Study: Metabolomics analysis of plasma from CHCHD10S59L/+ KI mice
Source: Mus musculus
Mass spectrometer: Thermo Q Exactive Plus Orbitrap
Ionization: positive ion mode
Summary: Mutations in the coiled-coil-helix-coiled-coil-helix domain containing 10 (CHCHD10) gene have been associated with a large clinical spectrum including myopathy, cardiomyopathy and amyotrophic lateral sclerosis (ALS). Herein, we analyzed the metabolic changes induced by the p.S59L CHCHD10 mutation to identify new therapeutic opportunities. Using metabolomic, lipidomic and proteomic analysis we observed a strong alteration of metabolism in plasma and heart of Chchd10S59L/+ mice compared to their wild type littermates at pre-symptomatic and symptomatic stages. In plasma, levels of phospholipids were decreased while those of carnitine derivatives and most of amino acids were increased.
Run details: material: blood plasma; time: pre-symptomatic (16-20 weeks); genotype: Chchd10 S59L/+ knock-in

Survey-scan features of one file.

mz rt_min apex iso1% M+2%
214.108 1.67 3.8e5 - -
348.109 1.67 3.7e5 - -
150.059 1.67 3.7e5 - -
224.042 1.67 3.7e5 - -
104.071 1.67 3.6e5 - -
210.113 1.68 2.4e6 14 -
298.098 1.68 1.6e6 11 -
147.081 1.68 6.0e5 - -
151.006 1.68 1.4e6 - -
134.027 1.68 1.3e6 - -
175.076 1.68 6.7e5 - -
193.086 1.68 6.0e5 - -
351.192 1.68 5.3e5 - -
211.097 1.68 5.2e5 - -
120.012 1.68 4.5e5 - -
114.038 1.68 3.8e5 - -
136.062 1.68 3.4e5 - -
129.066 1.69 7.1e5 - -
223.027 1.69 5.3e5 - -
178.054 1.69 4.9e5 - -
204.124 1.69 1.8e6 - -
355.224 1.69 1.7e6 20 -
130.050 1.69 6.2e5 - -
76.040 1.69 6.0e5 - -
194.049 1.69 5.7e5 - -
225.124 1.69 4.1e5 - -
114.056 1.70 1.7e6 - -
132.066 1.70 7.8e5 - -
165.091 1.70 6.0e5 - -
102.056 1.72 5.1e5 - -
402.232 1.72 4.7e5 - -
151.076 1.72 1.8e6 9 -
199.181 1.72 5.6e5 - -
259.108 1.73 1.9e6 16 -
116.046 1.74 2.5e6 4 -
123.081 1.74 2.1e6 9 -
168.102 1.74 2.0e6 11 -
187.145 1.74 1.8e6 9 -
210.161 1.74 7.3e5 - -
485.291 1.74 5.4e5 - -
369.353 1.74 4.9e5 - -
222.113 1.74 4.0e5 - -
182.154 1.74 3.8e5 - -
139.076 1.74 2.6e6 9 -
97.066 1.74 1.9e6 7 -
218.139 1.74 1.2e6 10 -
214.083 1.74 3.7e5 - -
142.087 1.75 6.9e5 - -
202.108 1.76 5.8e5 - -
151.097 1.76 1.0e6 - -
157.086 1.77 9.6e5 10 -
153.041 1.77 1.7e6 6 -
140.107 1.78 4.6e5 - -
111.092 1.78 3.5e5 - -
273.145 1.79 1.6e6 15 -
269.096 1.80 4.1e5 - -
266.114 1.80 1.0e6 15 -
162.076 1.81 1.7e6 - -
183.077 1.81 9.1e5 9 -
126.055 1.81 5.9e5 - -
137.060 1.83 3.7e5 - -
124.113 1.84 1.9e6 - -
125.097 1.84 9.4e5 - -
311.234 1.84 5.5e5 20 -
210.161 1.84 5.3e5 - -
135.081 1.84 4.9e5 - -
226.181 1.84 3.5e5 - -
296.259 1.85 1.8e6 27 -
280.264 1.85 8.7e5 20 -
485.291 1.85 7.3e5 37 -
338.343 1.85 5.8e5 22 -
284.296 1.85 4.7e5 20 -
195.077 1.85 4.7e5 - -
90.056 1.85 2.2e6 4 -
223.053 1.85 6.0e5 17 37
502.318 1.85 4.1e5 - -
210.161 1.86 6.8e5 - -
139.123 1.86 5.4e5 - -
140.054 1.86 4.0e5 - -
150.128 1.87 5.9e5 - -
499.058 1.87 1.8e6 - -
497.061 1.87 1.4e6 - -
503.053 1.87 6.2e5 - -
495.064 1.87 4.5e5 - -
195.123 1.88 2.2e6 - -
102.067 1.88 5.8e5 - -
122.043 1.88 6.9e5 - -
220.097 1.89 1.7e6 13 -
93.045 1.89 3.6e5 - -
62.044 1.90 1.1e6 - -
230.139 1.90 4.2e5 20 -
62.038 1.90 7.8e5 - -
304.301 1.90 7.0e5 26 -
173.067 1.91 1.0e6 7 -
717.064 1.91 8.4e5 10 44
552.062 1.91 3.5e5 - -
83.061 1.92 8.1e5 - -
102.067 1.92 7.7e5 - -
130.062 1.92 6.5e5 - -
259.166 1.94 7.2e5 16 -
296.259 1.94 1.3e6 19 -
104.108 1.94 9.9e5 - -
86.097 1.94 7.0e5 - -
485.291 1.94 4.9e5 - -
713.070 1.96 2.0e6 - -
442.061 1.96 1.0e6 - -
709.076 1.96 8.5e5 17 -
177.044 1.97 1.4e6 - -
140.054 1.97 8.8e5 - -
145.050 1.97 7.3e5 - -
340.048 1.98 2.6e6 - -
444.058 1.98 2.4e6 - -
448.052 1.98 1.8e6 - -
336.054 1.98 1.7e6 - -
711.073 1.98 1.7e6 - -
715.067 1.98 1.5e6 - -
501.055 1.98 1.2e6 - -
391.055 1.98 9.3e5 - -
393.052 1.98 9.1e5 - -
97.029 1.98 7.4e5 - -
450.049 1.98 7.2e5 - -
287.045 1.98 6.5e5 - -
181.038 1.98 4.9e5 - -
179.041 1.98 1.7e6 - -
285.048 1.98 1.1e6 - -
283.051 1.98 6.5e5 - -
389.058 1.98 4.7e5 - -
85.029 1.98 1.0e6 - -
212.113 1.98 7.7e5 9 -
378.165 1.98 6.7e5 27 -
163.060 1.98 4.0e5 - -
127.039 1.98 3.9e5 - -
344.215 1.99 7.1e5 22 30
342.045 1.99 1.2e6 - -
395.049 1.99 5.1e5 - -
145.050 2.00 8.6e5 - -
180.087 2.00 4.2e5 - -
124.113 2.01 9.7e5 - -
417.222 2.01 5.1e5 22 -
204.087 2.01 5.0e5 - -
186.077 2.02 3.7e5 - -
236.092 2.02 9.9e5 17 -
179.045 2.02 9.3e5 - -
118.066 2.02 9.5e5 - -
227.103 2.02 8.8e5 - -
121.029 2.02 8.3e5 - -
255.098 2.02 8.2e5 18 -
246.134 2.02 5.7e5 - -
231.171 2.02 5.3e5 - -
136.015 2.02 4.7e5 - -
253.094 2.02 4.7e5 - -
270.120 2.02 4.3e5 - -
221.034 2.02 3.6e5 - -
162.055 2.02 3.4e5 - -
285.084 2.03 1.6e6 13 -
126.128 2.03 9.2e5 - -
137.046 2.03 7.8e5 - -
301.119 2.03 6.5e5 26 -
110.105 2.03 4.3e5 - -
186.113 2.03 3.5e5 - -
391.206 2.03 3.4e5 - -
137.096 2.03 2.6e6 13 -
429.222 2.03 1.1e6 - -
432.124 2.03 9.9e5 26 -
264.040 2.03 9.5e5 - -
431.238 2.03 6.0e5 32 -
431.099 2.03 5.7e5 24 -
98.036 2.03 4.2e5 - -
180.102 2.04 1.8e6 - -
216.087 2.04 8.2e5 - -
215.153 2.04 7.7e5 - -
245.150 2.04 5.7e5 - -
357.239 2.04 4.7e5 25 -
273.145 2.04 4.7e5 - -
227.176 2.04 4.7e5 - -
431.397 2.04 3.5e5 - -
136.112 2.04 1.8e6 14 -
247.014 2.04 1.4e6 - -
339.229 2.04 1.0e6 19 -
438.298 2.04 4.8e5 - -
177.091 2.04 4.7e5 - -
119.086 2.05 1.4e6 - -
431.131 2.05 7.5e5 - -
279.138 2.05 7.5e5 - -
242.103 2.05 4.1e5 - -
111.081 2.05 4.0e5 - -
208.134 2.05 3.9e5 - -
242.076 2.05 3.6e5 - -
155.107 2.05 2.5e6 - -
188.129 2.05 2.2e6 - -
296.259 2.05 1.8e6 - -
152.107 2.05 9.1e5 - -
187.225 2.05 8.1e5 - -
104.108 2.05 7.9e5 - -
311.234 2.05 5.5e5 - -
341.244 2.05 5.1e5 - -
225.160 2.05 5.1e5 - -
86.097 2.05 5.1e5 - -
247.100 2.05 4.2e5 - -
228.196 2.05 4.0e5 - -
